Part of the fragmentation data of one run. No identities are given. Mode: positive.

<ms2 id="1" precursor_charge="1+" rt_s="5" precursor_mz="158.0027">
<Mz>125.0024 106.9918 97.0075 128.9505 78.9971 55.9348 146.9612 135.9452 153.9558 88.9683</Mz>
<abundance>10000 5068 4424 1208 1068 936 627 584 340 275</abundance>
</ms2>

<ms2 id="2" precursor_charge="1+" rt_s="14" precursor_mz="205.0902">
<Mz>200.9738 191.9685 182.9631 141.9694 126.0548 56.9652 84.0444 201.0056 199.9552 132.9643</Mz>
<abundance>10000 2522 795 622 554 404 382 375 371 360</abundance>
</ms2>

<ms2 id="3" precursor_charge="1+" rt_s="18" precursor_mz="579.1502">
<Mz>511.1629 365.1052 413.1028 512.1663 104.9922 251.0501 366.1089 135.0027 225.0348 347.0935</Mz>
<abundance>10000 3733 1482 1117 295 234 234 204 202 172</abundance>
</ms2>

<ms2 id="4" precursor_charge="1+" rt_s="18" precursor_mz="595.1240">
<Mz>511.1627 527.1370 365.1056 429.0766 177.0132 267.0491 305.0828 267.0200 512.1661 120.9660</Mz>
<abundance>10000 5742 3887 3462 1247 1002 969 953 893 882</abundance>
</ms2>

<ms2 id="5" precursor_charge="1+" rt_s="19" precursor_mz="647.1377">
<Mz>511.1629 365.1054 413.1028 481.0868 512.1680 172.9800 104.9922 335.0190 366.1078 203.0521</Mz>
<abundance>10000 3748 1709 1459 966 630 418 370 235 143</abundance>
</ms2>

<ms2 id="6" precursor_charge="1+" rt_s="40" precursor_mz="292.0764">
<Mz>177.0434 221.0696 133.0172 151.0278 247.0853 56.9652 207.0542 203.0588 189.0434 249.0415</Mz>
<abundance>10000 6425 6409 3691 2537 2349 2211 2148 2057 1946</abundance>
</ms2>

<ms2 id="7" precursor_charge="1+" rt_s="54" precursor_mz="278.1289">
<Mz>259.1148 260.1183 278.1295 213.9226 236.9490 84.9598 231.9321 208.9890 233.0695 265.9120</Mz>
<abundance>10000 2302 1974 1604 1387 406 338 295 273 262</abundance>
</ms2>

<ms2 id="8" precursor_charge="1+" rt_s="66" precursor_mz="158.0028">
<Mz>125.0024 97.0075 106.9918 128.9506 55.9348 78.9971 146.9612 135.9452 153.9558 125.9608</Mz>
<abundance>10000 4370 4270 925 908 776 662 467 307 241</abundance>
</ms2>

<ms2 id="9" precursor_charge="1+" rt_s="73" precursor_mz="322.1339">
<Mz>303.1405 304.1439 233.0695 277.0935 207.0550 263.1350 251.0799 163.0275 189.0433 193.0649</Mz>
<abundance>10000 2505 599 598 433 432 271 232 173 164</abundance>
</ms2>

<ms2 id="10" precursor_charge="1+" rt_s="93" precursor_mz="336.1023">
<Mz>233.0695 336.1040 251.0798 207.0544 177.0433 163.0279 290.8962 308.9071 277.0941 294.9176</Mz>
<abundance>10000 5939 5768 4450 3680 3444 3187 2920 2811 2723</abundance>
</ms2>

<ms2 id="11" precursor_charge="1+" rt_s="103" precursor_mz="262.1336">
<Mz>262.1335 244.9355 239.0258 87.0440 221.0146 234.9515 84.9597 90.9763 56.9652 252.9331</Mz>
<abundance>10000 6312 2774 1777 1150 939 823 539 389 217</abundance>
</ms2>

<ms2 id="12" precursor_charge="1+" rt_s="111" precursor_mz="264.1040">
<Mz>183.0776 259.0516 87.0440 241.0414 135.0027 161.0647 84.9598 260.9148 191.0385 56.9653</Mz>
<abundance>10000 7407 5581 3315 2134 1628 1348 1069 822 771</abundance>
</ms2>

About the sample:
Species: Homo sapiens
Mass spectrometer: Q Exactive
Study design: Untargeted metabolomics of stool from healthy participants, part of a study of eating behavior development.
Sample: material: stool; extract: ethanol-water (9:1); method: C18 RP-UHPLC, Q Exactive, positive mode; clinical group: healthy
Project: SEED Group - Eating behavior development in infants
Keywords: Metabolomics
